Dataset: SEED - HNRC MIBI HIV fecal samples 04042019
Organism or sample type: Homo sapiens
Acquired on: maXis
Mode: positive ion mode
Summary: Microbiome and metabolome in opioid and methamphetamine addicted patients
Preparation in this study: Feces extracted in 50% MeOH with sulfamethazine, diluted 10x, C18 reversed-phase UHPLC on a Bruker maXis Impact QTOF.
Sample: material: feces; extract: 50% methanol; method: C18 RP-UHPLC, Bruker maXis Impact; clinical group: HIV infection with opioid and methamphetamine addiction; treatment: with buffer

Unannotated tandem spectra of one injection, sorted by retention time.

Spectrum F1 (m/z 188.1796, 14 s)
72.0456/31;72.0835/149;100.0783/291;132.1048/999

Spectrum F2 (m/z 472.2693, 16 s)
89.0620/9;112.8992/7;133.0891/11;144.0818/12;164.9327/7;180.9082/18;393.2211/10;428.2413/14;428.7445/7;472.2690/999

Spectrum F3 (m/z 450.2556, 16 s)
89.0631/12;133.0897/19;164.9330/8;177.1168/13;180.9115/12;207.0974/15;393.2226/29;406.2284/10;430.3459/28;450.2553/999

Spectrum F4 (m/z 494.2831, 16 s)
133.0889/14;159.1178/16;177.1172/12;188.0754/12;205.1024/11;207.0976/14;414.3479/11;437.2486/14;450.2540/14;494.2827/999

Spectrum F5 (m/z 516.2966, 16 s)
89.0633/20;133.0895/40;142.9413/26;177.1173/24;462.2781/22;464.2963/46;472.2713/29;472.7705/21;513.2821/37;516.2962/999

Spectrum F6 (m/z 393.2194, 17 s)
355.2707/15;393.2206/999

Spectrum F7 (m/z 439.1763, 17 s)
169.0576/62;180.0858/131;190.0702/62;192.0848/144;206.0897/100;207.0974/999;208.1003/157;223.0925/129;235.1042/111;437.2477/135

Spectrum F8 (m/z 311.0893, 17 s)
92.0527/213;108.0477/396;154.0654/106;155.0735/78;156.0156/418;156.0813/999;173.0631/84;218.0285/107;245.1101/139;311.0894/189

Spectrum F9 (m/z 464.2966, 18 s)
89.0627/204;93.0731/123;121.0682/999;122.0715/124;126.0258/125;133.0901/240;165.0956/396;319.2506/127;337.2625/251;412.2952/342

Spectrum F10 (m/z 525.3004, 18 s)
148.0081/999;353.2562/358;354.2591/143;389.2782/135;429.2733/754;430.2769/135;486.2765/539;487.2818/358;504.2922/194;525.3018/144

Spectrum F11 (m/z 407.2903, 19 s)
145.1056/193;197.1381/237;199.1538/218;213.1692/465;243.1445/692;307.2505/647;335.2463/358;353.2568/999;354.2592/302;371.2682/176

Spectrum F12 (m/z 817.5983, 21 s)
337.2591/46;355.2700/999;356.2733/270;357.2769/35;373.2807/582;374.2840/160

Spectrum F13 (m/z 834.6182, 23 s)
133.0873/119;177.1146/116;355.2672/999;356.2700/308;357.2824/329;373.2785/795;374.2818/243;426.3231/210;427.3259/82;431.2826/82

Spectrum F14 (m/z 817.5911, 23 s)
133.0884/96;177.1167/80;327.1014/72;355.2678/999;356.2713/128;373.2784/478;374.2831/201;426.3278/118;431.2822/93;815.3881/83

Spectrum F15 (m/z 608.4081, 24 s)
89.0615/403;121.0672/364;133.0878/868;147.0822/270;165.0929/300;177.1281/718;221.1559/999;265.1808/168;327.1042/265;591.3791/202

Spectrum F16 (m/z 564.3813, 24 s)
89.0616/640;121.0663/346;133.0882/999;147.0828/362;165.0935/293;177.1281/790;221.1569/824;222.1593/132;265.1810/170;547.3516/139

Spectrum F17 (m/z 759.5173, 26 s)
87.0469/99;89.0626/450;133.0896/999;144.0813/140;155.1035/146;166.0949/111;175.1022/98;177.1167/572;199.1296/88;221.1443/222

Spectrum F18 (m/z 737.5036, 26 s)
87.0465/91;89.0625/477;133.0895/999;144.0810/126;155.1031/132;166.0944/108;177.1167/558;199.1303/95;221.1437/183;657.3851/91

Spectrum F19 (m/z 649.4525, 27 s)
87.0475/102;89.0632/534;133.0905/999;144.0819/137;147.0855/117;155.1042/111;177.1179/559;221.1454/189;569.3325/120;613.3606/118

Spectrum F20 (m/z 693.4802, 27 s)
87.0474/110;89.0634/520;133.0903/999;144.0821/140;147.0857/103;155.1049/136;166.0951/115;177.1181/580;221.1453/201;657.3885/107

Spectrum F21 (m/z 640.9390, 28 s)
87.0478/131;89.0631/547;102.0711/97;124.0849/127;133.0905/999;147.0854/139;155.1044/135;177.1180/502;221.1455/156;357.2907/103

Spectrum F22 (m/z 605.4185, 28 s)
89.0622/548;133.0891/999;144.0805/132;147.0840/162;155.1026/112;177.1160/538;221.1434/170;481.2732/112;525.3002/132;569.3264/140

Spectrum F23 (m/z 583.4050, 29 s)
89.0623/537;133.0891/999;144.0802/128;147.0837/159;155.1029/120;177.1162/513;221.1430/158;481.2728/120;525.2985/160;569.3271/151

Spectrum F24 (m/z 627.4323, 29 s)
89.0624/547;133.0890/999;144.0804/148;147.0838/122;155.1023/105;177.1160/531;221.1432/190;525.2988/115;569.3262/118;613.3532/129

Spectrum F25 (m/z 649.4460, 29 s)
87.0464/121;89.0624/467;133.0889/999;144.0800/152;147.0836/118;155.1027/139;177.1162/533;221.1434/208;259.2117/118;525.3030/117

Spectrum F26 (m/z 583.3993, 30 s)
89.0614/467;124.0824/113;133.0875/999;144.0784/144;147.0821/181;155.1011/113;177.1141/451;221.1407/142;525.2944/121;569.3207/127

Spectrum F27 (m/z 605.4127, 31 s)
89.0611/491;133.0875/999;144.0790/125;147.0818/88;155.1017/123;177.1143/430;191.1086/88;221.1409/140;525.2945/109;569.3196/96

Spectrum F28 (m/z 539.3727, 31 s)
89.0613/585;133.0877/999;144.0781/120;147.0820/282;177.1141/470;191.1077/119;221.1411/127;437.2406/129;481.2670/161;525.2942/164

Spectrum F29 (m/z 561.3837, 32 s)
89.0611/644;102.0694/109;133.0875/999;144.0777/111;147.0812/215;155.1004/110;177.1138/476;221.1400/126;481.2668/142;525.2932/142

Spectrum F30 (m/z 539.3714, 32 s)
89.0612/697;133.0876/999;147.0820/376;177.1141/477;191.1087/148;221.1395/150;393.2125/198;437.2394/163;481.2650/249;525.2930/198

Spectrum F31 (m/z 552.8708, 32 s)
89.0611/721;133.0871/999;147.0802/154;155.1000/135;164.9217/135;173.0981/107;177.1138/400;191.1086/175;221.1391/185;259.2063/162

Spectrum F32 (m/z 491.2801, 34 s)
147.1185/111;161.1358/106;163.1493/90;164.9214/129;175.1502/172;195.1391/129;215.1799/101;275.2036/122;357.2819/999;358.2867/270

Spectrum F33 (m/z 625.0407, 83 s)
477.9912/46;540.0064/121;558.0177/41;622.0292/999;623.0314/190

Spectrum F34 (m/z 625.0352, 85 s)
393.9719/34;477.9897/47;540.0059/120;558.0174/40;622.0286/999;623.0322/186

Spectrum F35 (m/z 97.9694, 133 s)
84.9599/999

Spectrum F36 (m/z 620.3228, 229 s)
331.9536/106;393.9714/230;413.9781/106;415.9735/139;455.9872/184;475.9942/171;477.9897/350;540.0074/999;541.0077/103;558.0186/296

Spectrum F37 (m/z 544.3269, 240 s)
84.0801/48;120.0805/54;129.0991/53;133.0854/64;311.1234/56;525.2947/53;544.3210/999

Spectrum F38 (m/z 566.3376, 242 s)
89.0620/43;133.0859/61;311.1248/44;393.2126/39;451.2231/41;481.2520/44;566.3334/999

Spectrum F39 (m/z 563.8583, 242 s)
129.1023/530;133.0868/724;177.1138/449;311.1194/678;393.2063/714;437.2628/556;525.2866/999

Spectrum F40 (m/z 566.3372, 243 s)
87.0436/40;89.0617/45;133.0894/88;311.1250/121;525.2902/60;526.2894/37;563.3441/37;566.3348/999

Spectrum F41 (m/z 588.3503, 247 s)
144.0790/113;177.1130/55;289.1477/57;311.1240/81;312.1315/50;343.1663/312;344.1729/93;495.2118/50;558.0161/86;588.3484/999

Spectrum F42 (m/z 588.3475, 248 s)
144.0776/67;166.0925/49;311.1240/64;343.1646/479;344.1686/173;481.2600/76;525.2690/60;558.0180/149;569.3242/50;588.3475/999

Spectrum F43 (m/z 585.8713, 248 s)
87.0435/487;89.0604/999;142.9398/424;166.0883/439;210.1141/424;311.1239/853;495.2287/502;558.0149/687;569.3106/682;583.3165/424

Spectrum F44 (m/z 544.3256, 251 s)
89.0596/86;133.0857/77;147.0807/36;311.1274/56;481.2712/62;525.2833/73;539.2912/64;541.3107/41;541.8193/40;544.3212/999

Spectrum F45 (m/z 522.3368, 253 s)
89.0607/398;102.0676/490;133.0866/999;142.9407/318;147.0828/518;177.1116/538;192.1112/327;450.2585/454;481.2615/506;519.3002/454

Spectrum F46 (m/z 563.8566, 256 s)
89.0600/838;133.0867/999;144.0774/412;147.0797/416;166.0894/544;177.1127/753;437.2395/563;481.2644/839;525.2802/431;539.2875/326

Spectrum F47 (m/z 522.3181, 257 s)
89.0622/777;133.0872/999;134.0888/289;147.0810/357;177.1113/699;311.1274/493;393.2078/297;432.2508/253;453.2430/326;481.2657/336

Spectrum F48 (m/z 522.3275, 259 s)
89.0594/999;133.0856/959;144.0770/495;147.0786/579;177.1140/743;191.1064/729;311.1212/539;393.2081/672;451.2248/469;481.2696/486

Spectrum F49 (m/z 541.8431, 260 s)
89.0602/254;133.0861/999;147.0829/243;155.0980/201;166.0886/190;177.1124/316;437.2341/218;481.2610/408;525.2814/253;539.2835/209

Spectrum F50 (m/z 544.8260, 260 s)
89.0593/92;133.0862/202;144.0779/84;191.1071/65;349.1819/60;437.2357/58;481.2602/95;525.2855/87;539.2813/60;544.8223/999

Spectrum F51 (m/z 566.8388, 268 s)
89.0603/116;133.0864/170;144.0776/140;177.1140/50;349.1805/58;393.2124/52;481.2640/61;525.2896/99;563.8333/67;566.8354/999

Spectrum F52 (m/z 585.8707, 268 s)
89.0598/840;133.0876/999;144.0743/347;147.0779/374;166.0892/360;177.1121/572;481.2629/540;525.2842/556;558.0204/456;569.3155/410

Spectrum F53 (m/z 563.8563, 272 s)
89.0595/372;133.0868/999;144.0757/305;147.0828/227;166.0894/317;177.1123/529;393.2082/222;437.2338/244;481.2638/287;525.2881/391

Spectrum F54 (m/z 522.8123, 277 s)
89.0600/175;133.0859/246;147.0799/105;177.1127/107;393.2097/102;437.2339/128;481.2642/99;495.2530/71;519.7997/67;522.8100/999

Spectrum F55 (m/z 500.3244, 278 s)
89.0603/873;124.0805/487;133.0867/999;144.0763/248;147.0796/550;177.1117/386;437.2360/538;438.2674/275;481.2572/433;495.2583/324

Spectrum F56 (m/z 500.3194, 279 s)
89.0607/609;133.0851/999;147.0807/412;177.1136/262;191.1077/335;305.1554/230;437.2429/255;481.2617/238;495.2540/292;497.2846/225

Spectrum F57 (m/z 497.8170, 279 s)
89.0607/852;133.0864/793;144.0770/350;147.0818/604;177.1115/332;311.1259/308;349.1854/585;437.2640/999;481.2641/356;495.2575/445

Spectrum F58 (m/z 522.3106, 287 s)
89.0601/88;133.0856/96;147.0808/34;166.0891/31;177.1119/44;349.1835/37;393.2102/35;437.2337/44;481.2635/65;522.3082/999

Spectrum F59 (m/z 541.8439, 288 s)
89.0604/461;133.0856/999;144.0773/394;147.0822/182;166.0905/237;177.1125/458;437.2350/278;481.2615/358;525.2874/316;539.2827/230

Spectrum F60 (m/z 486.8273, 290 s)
89.0598/832;133.0868/999;147.0807/360;177.1129/431;191.1050/196;305.1567/226;349.1839/434;393.2110/318;437.2358/527;481.2594/648

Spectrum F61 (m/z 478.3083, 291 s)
89.0605/805;133.0855/999;144.0780/311;147.0797/382;191.1077/414;349.1823/317;437.2351/437;449.2593/322;451.2305/364;475.2720/388

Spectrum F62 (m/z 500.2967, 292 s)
89.0605/114;133.0858/108;147.0800/60;177.1120/41;349.1817/47;393.2104/51;437.2343/66;481.2615/79;495.2571/50;500.2950/999

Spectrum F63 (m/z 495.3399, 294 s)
89.0603/714;133.0858/999;147.0802/334;177.1123/392;305.1546/299;349.1835/436;393.2079/385;437.2358/619;451.2315/216;481.2620/455

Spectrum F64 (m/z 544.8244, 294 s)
89.0600/79;133.0862/119;144.0769/72;177.1120/64;393.2069/36;481.2616/62;525.2873/91;539.2830/36;541.8143/35;544.8231/999

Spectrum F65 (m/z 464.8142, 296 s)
89.0603/801;133.0859/999;147.0804/549;177.1120/343;191.1066/275;261.1311/227;305.1570/285;349.1836/296;393.2082/285;437.2368/693

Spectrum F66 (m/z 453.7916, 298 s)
89.0603/909;133.0859/999;147.0808/649;177.1126/413;191.1074/390;305.1566/542;349.1817/267;393.2084/420;437.2336/462;451.2302/346

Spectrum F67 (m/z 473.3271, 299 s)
89.0609/852;133.0855/999;147.0807/432;177.1116/420;261.1334/282;305.1570/357;349.1802/473;393.2088/615;437.2347/891;451.2283/436

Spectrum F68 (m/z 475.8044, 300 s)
89.0600/957;133.0859/999;147.0810/671;177.1115/364;191.1075/251;305.1570/323;349.1823/390;393.2084/493;437.2335/715;451.2295/300

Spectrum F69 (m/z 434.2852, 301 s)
89.0605/534;133.0861/999;136.9230/473;147.0807/840;173.0974/388;177.1119/435;191.1059/650;261.1330/386;341.1284/389;421.2176/407

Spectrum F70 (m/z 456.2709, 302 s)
89.0601/82;133.0859/110;147.0799/124;177.1114/60;305.1578/66;393.2106/129;437.2354/97;451.2297/76;453.2604/61;456.2692/999

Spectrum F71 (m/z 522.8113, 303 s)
89.0603/68;133.0869/140;144.0773/42;177.1115/40;349.1834/40;393.2074/44;437.2367/55;481.2620/93;519.8037/46;522.8095/999

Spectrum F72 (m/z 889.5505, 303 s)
89.0601/11;133.0862/31;134.0896/6;175.0964/5;177.1124/23;311.1263/21;599.2619/13;885.6019/7;886.5958/14;889.5497/999

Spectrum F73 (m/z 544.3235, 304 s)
89.0602/72;133.0861/85;166.0901/42;177.1124/52;437.2353/42;481.2606/55;525.2868/40;539.2869/29;541.3091/35;544.3220/999

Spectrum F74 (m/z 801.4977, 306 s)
89.0612/8;133.0862/14;177.1126/7;311.1268/7;798.5411/6;801.4973/999

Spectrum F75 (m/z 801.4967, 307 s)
89.0611/8;133.0865/14;311.1251/5;801.4971/999

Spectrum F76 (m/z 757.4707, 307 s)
133.0870/12;177.1097/5;664.4619/7;757.4703/999

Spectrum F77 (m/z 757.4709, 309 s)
133.0858/10;177.1113/6;311.1273/6;664.4603/6;757.4708/999

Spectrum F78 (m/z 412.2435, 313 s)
89.0599/259;147.0812/360;191.1053/180;261.1307/179;305.1613/150;377.1945/263;407.2014/187;409.2416/123;409.7388/301;412.2422/999

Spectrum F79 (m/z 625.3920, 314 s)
477.9913/47;540.0059/127;558.0180/41;622.0282/999;623.0311/246;625.3919/496

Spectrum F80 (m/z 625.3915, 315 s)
475.9946/33;477.9878/54;540.0059/140;558.0154/43;622.0291/999;623.0318/263;625.3926/568

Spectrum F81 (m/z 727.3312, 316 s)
89.0594/19;133.0857/45;233.1892/33;277.2155/46;311.1247/31;459.3474/19;626.3995/28;627.4034/43;648.4268/15;727.3297/999

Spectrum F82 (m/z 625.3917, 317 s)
393.9713/35;477.9900/53;540.0068/120;558.0156/40;622.0285/999;623.0308/250;625.3918/382

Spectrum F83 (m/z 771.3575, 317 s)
133.0866/35;233.1908/21;277.2159/32;311.1257/24;669.4135/32;670.4248/40;671.4217/40;672.4254/18;691.4686/19;771.3580/999

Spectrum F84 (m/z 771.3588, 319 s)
89.0613/15;133.0849/29;177.1129/20;233.1882/21;277.2156/35;311.1264/20;669.4203/40;670.4229/56;671.4242/72;771.3565/999

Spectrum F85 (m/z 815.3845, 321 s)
89.0612/21;133.0866/34;177.1122/14;233.1904/27;277.2137/33;713.4447/43;714.4485/82;715.4500/91;716.4576/22;815.3835/999

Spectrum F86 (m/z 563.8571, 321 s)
89.0595/624;133.0864/964;166.0926/707;177.1124/932;188.1039/429;311.1256/509;393.2155/528;437.2329/525;522.3101/999;525.2880/713

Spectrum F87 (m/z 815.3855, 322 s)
133.0866/27;233.1910/18;277.2194/25;311.1281/17;321.2416/19;713.4469/40;714.4514/82;715.4515/73;716.4500/28;815.3837/999

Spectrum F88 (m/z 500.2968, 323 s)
89.0603/66;133.0872/99;177.1142/51;311.1286/53;437.2344/91;451.2278/50;456.2663/91;481.2657/76;497.2874/45;500.2955/999

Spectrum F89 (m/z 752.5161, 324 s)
89.0605/107;131.0717/43;133.0866/312;175.0975/41;177.1128/138;669.4193/999;670.4229/512;671.4256/129;749.3774/54;752.5071/80

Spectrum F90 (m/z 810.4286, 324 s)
713.4456/999;714.4490/419;715.4510/108

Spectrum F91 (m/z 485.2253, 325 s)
89.0614/86;121.0665/120;133.0853/270;147.0789/90;233.0694/236;311.1260/184;405.2663/114;434.2563/999;434.7565/621;485.2287/347

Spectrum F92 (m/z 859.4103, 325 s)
89.0601/10;133.0863/22;277.2161/30;311.1284/25;757.4729/38;758.4736/141;759.4807/102;760.4840/26;779.5104/16;859.4092/999

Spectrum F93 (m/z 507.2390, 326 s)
89.0602/60;133.0862/94;177.1130/76;311.1272/135;451.2336/51;456.2706/999;456.7706/622;457.2697/132;504.2279/113;507.2391/459

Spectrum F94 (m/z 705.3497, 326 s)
89.0564/31;133.0855/124;177.1136/44;233.1925/42;311.1292/76;625.3928/999;626.3966/452;627.3992/87;644.0054/46

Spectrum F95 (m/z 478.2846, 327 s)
89.0580/61;133.0869/110;147.0787/47;305.1554/51;349.1831/59;393.2114/58;434.2545/166;437.2325/74;451.2281/73;478.2810/999

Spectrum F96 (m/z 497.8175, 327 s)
89.0602/585;133.0861/444;311.1245/402;313.2742/212;437.2322/246;451.2292/212;456.2680/999;456.7705/516;481.2657/384;495.2532/227

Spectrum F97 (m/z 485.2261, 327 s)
133.0860/71;147.0803/90;177.1109/104;311.1255/97;434.2533/999;434.7571/532;435.2605/151;481.2616/77;482.7222/137;485.2256/489

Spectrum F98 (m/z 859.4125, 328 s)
89.0604/26;133.0866/38;277.2178/22;311.1280/38;757.4655/38;758.4753/176;759.4769/110;760.4773/27;779.5012/16;859.4097/999

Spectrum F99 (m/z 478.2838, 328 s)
133.0876/59;147.0808/53;177.1124/61;349.1837/46;393.2032/58;434.2541/215;434.7539/77;437.2392/83;475.2734/46;478.2839/999

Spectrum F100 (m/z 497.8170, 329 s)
89.0589/193;133.0847/335;147.0831/144;177.1133/244;305.1639/133;311.1297/167;456.2680/999;456.7717/416;457.7841/181;481.2662/212

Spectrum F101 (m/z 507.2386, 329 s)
89.0592/77;133.0863/65;177.1113/45;311.1242/96;456.2690/999;456.7703/663;457.2719/180;504.2336/74;507.2365/408

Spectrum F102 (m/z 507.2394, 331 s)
133.0862/110;311.1284/99;316.1892/52;378.1530/44;456.2672/999;456.7703/463;457.2683/132;489.3808/45;505.2293/47;507.2389/412

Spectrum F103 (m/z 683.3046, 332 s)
133.0856/22;165.0908/11;233.1864/13;277.2155/21;311.1259/8;316.1874/26;563.3531/16;564.3625/9;581.3733/9;683.3041/999

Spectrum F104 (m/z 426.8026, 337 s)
90.0555/521;266.1788/673;272.2230/157;284.1896/889;285.1919/154;302.2010/533;310.1687/949;328.1796/999;329.1824/226;346.1884/167

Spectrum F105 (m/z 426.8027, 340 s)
90.0558/503;223.1360/182;241.1481/238;266.1794/771;284.1897/999;285.1931/190;302.2006/595;310.1689/941;328.1797/919;346.1906/187

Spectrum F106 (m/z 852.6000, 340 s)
310.1699/127;311.1264/218;316.1862/999;328.1792/184;399.2173/81;537.3945/48;581.3835/936;582.3869/335;583.3893/66;757.4724/89

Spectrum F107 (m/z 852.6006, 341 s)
310.1692/131;311.1268/229;316.1861/999;328.1797/172;399.2171/82;537.3942/62;581.3834/881;582.3868/300;583.3895/69;757.4719/107

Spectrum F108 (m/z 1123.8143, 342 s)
311.1270/201;316.1870/37;328.1812/35;581.3840/999;582.3875/332;583.3890/70;599.3946/39;852.5987/31

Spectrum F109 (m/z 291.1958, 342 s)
81.9969/125;112.0371/138;128.0019/118;223.1390/296;241.1489/223;254.2127/139;259.1594/220;266.1781/896;284.1903/999;285.1939/119

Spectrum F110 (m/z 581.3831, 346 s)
142.9398/248;162.0551/427;190.0497/170;208.0608/265;284.1901/230;310.1703/492;311.1277/999;328.1801/765;329.1832/218;581.3766/419

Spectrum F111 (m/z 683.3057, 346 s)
133.0882/32;177.1158/14;277.2158/22;294.2074/18;311.1302/12;316.1831/24;563.3497/18;683.3052/999

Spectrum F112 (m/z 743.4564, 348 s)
133.0853/11;264.2065/5;277.2165/6;316.1871/17;664.4703/5;669.4156/10;740.5091/7;741.4420/71;743.4554/999

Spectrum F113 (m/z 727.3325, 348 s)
233.1905/13;313.2697/42;314.2775/13;316.1876/44;603.3693/22;609.3779/17;610.3803/13;625.4003/15;627.4037/20;727.3317/999

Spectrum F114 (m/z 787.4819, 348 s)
89.0613/6;133.0865/11;177.1113/9;263.2032/8;316.1820/7;708.4831/8;713.4320/10;767.4995/5;785.4655/53;787.4813/999

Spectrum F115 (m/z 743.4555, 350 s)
133.0869/9;316.1894/8;741.4384/19;743.4563/999

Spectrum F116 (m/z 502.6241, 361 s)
89.0615/999;121.0651/431;133.0861/814;219.1772/511;233.1911/687;277.2142/478;407.2022/613;451.2340/462;500.7969/716;500.9484/983

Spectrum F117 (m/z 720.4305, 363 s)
89.0602/49;133.0861/93;144.0766/34;177.1130/53;233.1900/63;277.2158/53;451.2305/38;676.4021/31;676.9003/40;720.4266/999

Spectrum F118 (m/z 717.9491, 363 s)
89.0604/513;133.0862/999;144.0770/321;177.1132/598;233.1893/691;277.2172/556;407.2059/302;451.2303/278;676.4008/628;676.9030/445
